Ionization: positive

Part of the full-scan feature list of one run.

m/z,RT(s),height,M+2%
628.558,1042,8.3e1,-
694.673,1042,7.8e1,-
704.676,1042,7.2e1,-
508.460,1042,6.2e1,-
643.562,1042,6.2e1,-
711.629,1042,3.6e1,-
406.313,1042,3.3e1,-
102.126,1042,1.9e1,-
549.493,1043,6.8e1,-
734.755,1043,5.6e1,-
525.500,1043,5.4e1,-
583.583,1043,5.0e1,-
625.619,1043,5.0e1,-
541.533,1043,4.9e1,-
714.662,1043,4.7e1,-
484.463,1043,3.7e1,-
605.881,1043,3.4e1,-
530.439,1043,3.3e1,-
492.440,1043,3.0e1,-
530.828,1043,3.0e1,-
157.079,1043,2.8e1,-
692.673,1043,8.7e1,-
553.529,1043,8.0e1,-
589.525,1043,8.0e1,-
560.505,1043,7.4e1,-
587.511,1043,7.0e1,-
670.597,1043,6.9e1,-
615.531,1043,6.2e1,-
703.655,1043,5.0e1,-
742.692,1043,3.7e1,-
478.432,1043,2.9e1,-
136.017,1043,1.9e1,-
637.618,1044,8.8e1,-
631.568,1044,8.6e1,-
641.570,1044,7.4e1,-
581.554,1044,7.1e1,-
665.640,1044,5.6e1,-
355.272,1044,4.6e1,-
480.436,1044,3.8e1,-
468.441,1044,2.6e1,-
